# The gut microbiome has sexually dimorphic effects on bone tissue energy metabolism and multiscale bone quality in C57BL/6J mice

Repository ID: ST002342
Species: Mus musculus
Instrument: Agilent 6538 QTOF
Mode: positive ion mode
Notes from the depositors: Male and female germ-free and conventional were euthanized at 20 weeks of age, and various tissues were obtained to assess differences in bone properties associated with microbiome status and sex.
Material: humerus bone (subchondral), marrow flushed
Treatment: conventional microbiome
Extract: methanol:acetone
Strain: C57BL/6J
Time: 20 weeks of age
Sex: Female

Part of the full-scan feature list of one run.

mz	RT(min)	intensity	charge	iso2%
359.084	5.54	9.1e3	-	-
527.136	5.54	5.0e3	-	-
297.176	5.54	4.9e3	-	-
283.160	5.57	7.9e3	-	-
488.306	5.57	6.3e3	-	-
570.247	5.59	9.1e3	-	-
177.019	5.59	8.8e3	-	-
937.487	5.59	6.2e3	-	-
564.242	5.59	5.9e3	-	-
124.318	5.59	3.1e3	-	-
460.270	5.61	9.4e3	-	-
166.079	5.61	4.5e3	-	-
549.274	5.63	8.6e3	-	-
132.063	5.66	5.2e3	-	-
235.163	5.70	9.8e3	-	-
341.299	5.70	8.3e3	-	-
479.287	5.70	5.8e3	-	-
520.275	5.70	5.7e3	-	-
500.267	5.70	5.2e3	-	-
313.269	5.72	5.6e3	-	-
126.019	5.72	3.7e3	-	-
1033.623	5.75	5.8e3	1	-
124.272	5.75	4.2e3	-	-
947.492	5.77	6.7e3	-	-
949.503	5.77	4.6e3	-	-
124.218	5.77	4.5e3	-	-
599.497	5.77	4.1e3	-	-
653.543	5.79	6.9e3	-	-
943.471	5.79	4.9e3	-	-
125.134	5.79	3.1e3	-	-
133.928	5.81	8.3e3	-	-
907.521	5.81	5.2e3	-	-
881.507	5.81	4.7e3	-	-
955.516	5.81	4.1e3	-	-
989.473	5.81	3.7e3	-	-
965.539	5.84	7.4e3	-	-
460.262	5.84	6.3e3	-	-
577.512	5.86	6.5e3	-	-
860.528	5.91	5.9e3	-	-
192.155	6.25	8.1e3	-	-
